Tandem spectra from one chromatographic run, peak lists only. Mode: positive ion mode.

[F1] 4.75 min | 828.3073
[89.0602, 43], [102.0917, 1000], [149.0233, 99], [193.0497, 108], [828.3074, 189]

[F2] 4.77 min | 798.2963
[89.0602, 215], [115.0758, 17], [116.1072, 77], [133.0861, 47], [149.0233, 503], [193.0495, 430], [237.0759, 51], [264.1225, 22]
[281.1016, 84], [308.1494, 32], [798.2960, 1000]

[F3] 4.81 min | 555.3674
[147.0803, 62], [161.0960, 260], [164.0931, 38], [175.1117, 176], [189.1275, 110], [203.1428, 32], [245.1895, 48], [392.2791, 335]
[408.2754, 1000]

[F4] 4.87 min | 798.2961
[89.0602, 214], [115.0758, 15], [116.1072, 60], [133.0856, 52], [149.0232, 492], [177.0545, 17], [193.0494, 435], [237.0756, 68]
[255.0858, 24], [263.0926, 15], [264.1234, 46], [281.1017, 211], [308.1483, 26], [683.6571, 15], [798.2954, 1000]

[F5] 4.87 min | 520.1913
[107.0494, 22], [113.0295, 8], [126.0373, 11], [127.0453, 7], [135.0804, 139], [140.0526, 17], [144.0476, 174], [157.0556, 15]
[170.0632, 67], [173.0960, 8], [183.0569, 21], [186.0585, 6], [191.1065, 11], [200.0737, 10], [201.0814, 7], [227.0830, 74]
[484.2145, 22], [520.1915, 1000]

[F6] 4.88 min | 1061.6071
[271.2132, 71], [475.2487, 70], [493.2604, 278], [533.2897, 146], [551.3016, 647], [591.3302, 122], [601.1528, 69], [609.3429, 504]
[667.3817, 189], [741.7171, 88], [908.4791, 75], [1061.6077, 1000]

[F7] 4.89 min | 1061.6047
[109.8577, 52], [271.1495, 65], [475.2485, 89], [493.2592, 172], [533.2903, 105], [539.9293, 63], [551.3031, 489], [559.4571, 59]
[591.3351, 84], [602.2187, 66], [609.3447, 434], [667.3778, 102], [720.4473, 58], [1061.6053, 1000]

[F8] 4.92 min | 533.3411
[147.0805, 39], [161.0958, 114], [175.1119, 73], [189.1273, 41], [231.1738, 56], [344.2390, 1000], [386.2661, 57], [533.3412, 146]

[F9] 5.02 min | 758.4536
[87.0445, 87], [105.0697, 31], [130.0861, 77], [147.0801, 83], [161.0959, 357], [175.1115, 301], [189.1271, 140], [238.1074, 36]
[245.1893, 92], [365.1701, 285], [367.1847, 86], [374.2683, 116], [392.2790, 1000], [611.3723, 137]

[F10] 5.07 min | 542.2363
[87.0445, 14], [135.0803, 28], [147.0811, 17], [148.0845, 14], [161.0958, 74], [162.0995, 62], [163.1016, 24], [164.0930, 243]
[165.0961, 16], [175.1115, 49], [176.1151, 46], [177.1011, 107], [177.1178, 26], [189.1273, 24], [190.1307, 24], [204.1253, 15]
[206.1043, 22], [220.1195, 21], [229.0811, 11], [245.1903, 12], [246.1935, 23], [247.1959, 15], [392.2785, 35], [393.2825, 142]
[394.2856, 181], [395.2881, 304], [504.2593, 41], [542.2351, 1000]

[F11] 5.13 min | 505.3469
[147.0804, 40], [161.0959, 134], [175.1115, 65], [189.1272, 59], [234.1293, 91], [245.1897, 97], [358.2546, 1000], [505.3531, 322]

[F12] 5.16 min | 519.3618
[161.0959, 116], [175.1116, 71], [189.1271, 46], [234.1294, 98], [259.2053, 42], [274.1608, 55], [372.2704, 1000], [519.3633, 384]

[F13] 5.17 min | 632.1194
[115.0755, 108], [116.9634, 113], [117.0913, 80], [160.9894, 175], [173.1173, 88], [177.9916, 209], [178.9999, 1000], [193.9660, 93]
[196.0026, 157], [204.0074, 146], [205.0155, 260], [211.9768, 91], [222.0183, 591], [247.9768, 203], [248.0333, 104], [264.0077, 447]
[266.9583, 95], [277.9867, 291], [282.0186, 90], [307.9976, 406], [309.0057, 136], [326.0079, 377], [352.0233, 275], [353.0306, 131]
[396.0500, 913], [397.0576, 601], [440.0764, 187], [632.1177, 362]

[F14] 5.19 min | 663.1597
[100.9913, 50], [119.0017, 55], [145.0171, 151], [163.0276, 589], [181.0382, 91], [249.0066, 58], [293.0328, 203], [311.0433, 167]
[319.0479, 34], [337.0594, 52], [381.0854, 1000]

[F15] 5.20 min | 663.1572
[100.9913, 49], [119.0018, 60], [145.0170, 145], [163.0276, 559], [181.0382, 86], [249.0068, 64], [293.0327, 200], [311.0434, 185]
[337.0591, 52], [381.0853, 1000]

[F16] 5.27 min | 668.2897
[89.0602, 687], [133.0859, 355], [149.0232, 1000], [150.0264, 88], [177.1125, 67], [193.0495, 436], [194.0531, 43], [237.0755, 184]
[281.1016, 383], [325.1282, 96], [429.1194, 42], [473.1461, 150], [474.1473, 40], [517.1706, 119]

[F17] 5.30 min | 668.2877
[87.0445, 37], [89.0602, 625], [133.0859, 304], [149.0233, 1000], [150.0266, 93], [174.1125, 49], [177.1122, 49], [193.0497, 392]
[194.0531, 43], [237.0756, 194], [281.1017, 343], [282.1045, 47], [325.1260, 84], [332.2578, 48], [473.1430, 81], [479.3508, 91]
[517.1713, 127]

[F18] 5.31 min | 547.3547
[147.0803, 45], [161.0959, 92], [162.0993, 51], [175.1115, 68], [176.1150, 53], [189.1272, 67], [190.1305, 38], [234.1294, 72]
[235.1326, 49], [245.1895, 49], [246.1930, 61], [358.2547, 386], [359.2580, 1000]

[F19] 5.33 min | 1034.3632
[89.0602, 323], [115.0760, 35], [116.1071, 170], [133.0284, 31], [133.0862, 57], [149.0233, 1000], [193.0495, 898], [237.0754, 100]
[264.1242, 37], [281.1017, 175], [308.1506, 32], [1034.3636, 658]

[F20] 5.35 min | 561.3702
[161.0959, 154], [175.1116, 102], [189.1273, 36], [234.1293, 78], [259.2052, 45], [274.1605, 76], [372.2716, 1000], [414.2610, 70]
[561.3708, 214]

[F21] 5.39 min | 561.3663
[121.0649, 31], [147.0804, 33], [161.0959, 156], [175.1116, 121], [189.1271, 69], [203.1430, 47], [234.1293, 126], [259.2054, 57]
[274.1609, 67], [301.1644, 51], [372.2631, 1000], [414.2612, 50], [456.2715, 130], [561.3707, 235]

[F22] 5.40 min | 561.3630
[161.0959, 110], [175.1116, 85], [189.1272, 51], [203.1428, 33], [234.1293, 88], [259.2052, 41], [274.1607, 38], [301.1642, 51]
[372.2486, 1000], [414.2606, 37], [456.2714, 147], [561.3708, 167]

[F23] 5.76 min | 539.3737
[87.0445, 31], [104.0708, 39], [105.0701, 41], [119.0855, 35], [133.1011, 33], [147.0803, 149], [151.0751, 33], [161.0960, 503]
[171.1165, 35], [175.1116, 297], [189.1277, 160], [203.1427, 54], [245.1898, 142], [350.2685, 859], [392.2792, 1000], [434.2895, 184]

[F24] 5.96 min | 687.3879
[87.0447, 35], [105.0702, 39], [133.1014, 33], [147.0805, 113], [147.1168, 31], [161.0959, 421], [175.1117, 301], [189.1272, 162]
[193.0491, 33], [203.1433, 45], [245.1901, 116], [392.2792, 1000], [540.2960, 299]

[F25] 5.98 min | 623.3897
[87.0445, 33], [105.0701, 38], [147.0802, 118], [161.0959, 400], [175.1115, 438], [189.1271, 178], [203.1428, 40], [245.1895, 107]
[434.2896, 1000]

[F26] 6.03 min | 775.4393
[104.0710, 33], [147.0801, 67], [161.0959, 252], [175.1116, 208], [189.1272, 115], [245.1898, 68], [350.2685, 1000], [414.2608, 69]
[670.3588, 120]

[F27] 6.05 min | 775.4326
[87.0446, 31], [147.0803, 79], [161.0960, 251], [175.1116, 219], [189.1273, 92], [245.1899, 64], [350.2686, 1000], [414.2612, 103]
[628.3447, 36], [670.3585, 104]

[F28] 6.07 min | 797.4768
[87.0446, 42], [105.0701, 40], [119.0858, 32], [133.1012, 38], [146.0811, 30], [147.0803, 130], [161.0959, 444], [175.1116, 328]
[189.1272, 164], [203.1433, 46], [245.1897, 102], [372.2501, 75], [392.2791, 1000], [650.3895, 281]

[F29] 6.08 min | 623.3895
[87.0445, 37], [147.0803, 141], [161.0959, 346], [175.1115, 249], [189.1271, 175], [203.1428, 55], [245.1896, 106], [434.2896, 1000]

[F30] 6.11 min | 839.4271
[147.0802, 60], [161.0959, 265], [171.0625, 174], [175.1115, 220], [189.1271, 122], [245.1895, 95], [319.0783, 341], [332.2577, 87]
[374.2683, 204], [414.2609, 1000], [448.1572, 664], [563.2601, 37], [650.3190, 34], [692.3394, 436]

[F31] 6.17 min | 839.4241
[147.0803, 68], [161.0960, 212], [171.0625, 67], [175.1116, 170], [189.1272, 86], [245.1897, 58], [319.0784, 109], [332.2584, 78]
[374.2688, 84], [414.2611, 1000], [434.2900, 85], [448.1576, 226], [650.3959, 55], [692.3401, 244]

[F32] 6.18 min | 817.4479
[87.0445, 56], [105.0701, 44], [119.0857, 33], [147.0803, 146], [161.0959, 430], [175.1116, 323], [189.1272, 182], [203.1429, 43]
[245.1897, 104], [374.2679, 34], [392.2791, 1000], [670.3579, 246]

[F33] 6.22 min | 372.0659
[98.9845, 1000], [174.9920, 326], [250.9998, 178], [327.0078, 79]

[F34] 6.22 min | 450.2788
[76.0399, 34], [87.0445, 267], [107.0859, 30], [121.0650, 58], [130.0862, 142], [135.0440, 41], [149.0596, 86], [149.0960, 46]
[163.0752, 167], [177.0908, 1000], [190.1072, 631], [191.1064, 463], [205.1221, 220], [215.1792, 33], [219.1374, 46], [243.1745, 41]
[261.1846, 980], [321.2569, 42], [339.2674, 61], [414.2998, 222], [450.2841, 571]

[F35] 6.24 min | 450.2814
[87.0445, 244], [121.0649, 52], [130.0863, 148], [135.0441, 35], [149.0596, 88], [149.0960, 31], [163.0752, 142], [177.0909, 1000]
[190.1072, 555], [191.1064, 333], [205.1221, 185], [219.1378, 45], [243.1740, 37], [261.1846, 861], [339.2677, 36], [414.3001, 118]
[450.2841, 480]

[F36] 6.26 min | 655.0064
[98.9845, 1000], [174.9920, 313], [176.9888, 58], [250.9998, 143], [252.9967, 72], [327.0077, 31], [329.0046, 31]

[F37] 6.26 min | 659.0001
[98.9845, 1000], [174.9920, 184], [176.9889, 176], [250.9998, 43], [252.9968, 128], [254.9937, 42]

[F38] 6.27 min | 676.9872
[98.9845, 232], [117.0911, 30], [139.0153, 62], [174.9920, 48], [176.9889, 42], [252.9967, 33], [272.9818, 200], [274.9789, 100]
[348.9897, 1000], [350.9868, 990]

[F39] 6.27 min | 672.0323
[98.9845, 1000], [174.9920, 416], [176.9889, 86], [250.9998, 245], [252.9968, 116], [327.0076, 188], [329.0046, 178]

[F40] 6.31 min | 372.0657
[98.9846, 1000], [174.9921, 315], [176.9891, 50], [250.9999, 154], [327.0079, 62]

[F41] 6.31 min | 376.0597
[98.9845, 1000], [174.9921, 138], [176.9890, 243], [203.1064, 72], [221.1169, 38], [252.9968, 138], [254.9936, 70], [331.0020, 92]

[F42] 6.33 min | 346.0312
[98.9844, 1000], [174.9919, 240], [176.9888, 118], [250.9997, 62], [252.9967, 123], [329.0045, 53]

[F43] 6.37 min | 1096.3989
[89.0602, 339], [133.0859, 110], [149.0232, 1000], [177.1122, 32], [193.0494, 599], [237.0754, 226], [281.1018, 348], [325.1279, 41]
[473.1438, 175], [517.1652, 50], [709.2137, 39]

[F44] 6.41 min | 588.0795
[98.9845, 139], [139.0153, 1000], [215.0232, 202], [217.0201, 69], [291.0310, 67], [293.0280, 64], [543.0206, 45]

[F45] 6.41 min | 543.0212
[98.9845, 178], [139.0154, 1000], [215.0232, 140], [217.0202, 44]

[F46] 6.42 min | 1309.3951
[89.0602, 60], [129.0523, 252], [149.0232, 270], [150.0260, 43], [185.0568, 34], [193.0496, 220], [194.0518, 42], [277.0684, 173]
[347.1101, 272], [365.1203, 1000], [365.1660, 49], [583.1769, 172], [601.1883, 305], [819.2357, 65], [837.2518, 52], [1267.0352, 34]
[1309.3947, 529]

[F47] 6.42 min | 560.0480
[98.9845, 151], [139.0153, 1000], [215.0231, 185], [217.0202, 60], [291.0309, 48], [293.0279, 49]

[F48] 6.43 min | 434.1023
[98.9845, 1000], [135.0571, 71], [137.0541, 124], [174.9920, 169], [176.9890, 301], [252.9968, 268], [254.9940, 121], [357.2799, 68]
[389.0438, 106]

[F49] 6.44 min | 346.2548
[98.9845, 509], [107.0494, 41], [114.0723, 399], [121.0648, 58], [135.0803, 63], [149.0960, 389], [163.1116, 315], [174.9920, 117]
[176.9890, 58], [177.1273, 107], [220.1137, 137], [233.1897, 1000], [234.1929, 43], [252.9968, 57], [346.2547, 371]

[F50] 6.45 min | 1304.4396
[89.0601, 347], [133.0858, 118], [149.0232, 1000], [193.0494, 801], [237.0753, 272], [281.1016, 296], [473.1438, 128], [517.1698, 39]
[709.2115, 38]

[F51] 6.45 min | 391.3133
[98.9845, 147], [114.0723, 257], [135.0804, 32], [149.0232, 79], [149.0960, 216], [163.1115, 144], [176.9889, 45], [177.1272, 65]
[220.1137, 138], [233.1898, 824], [234.1932, 32], [346.2547, 1000]

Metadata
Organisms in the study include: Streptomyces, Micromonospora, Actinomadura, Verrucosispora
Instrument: Q Exactive
Preparation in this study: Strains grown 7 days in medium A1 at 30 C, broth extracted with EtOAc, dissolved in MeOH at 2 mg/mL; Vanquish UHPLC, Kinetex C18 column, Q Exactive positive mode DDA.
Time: 7 days
Extract: ethyl acetate
Method: Q Exactive, C18, positive mode
Material: bacterial culture crude extract
Strain: PTE-015
Medium: medium A1
Project: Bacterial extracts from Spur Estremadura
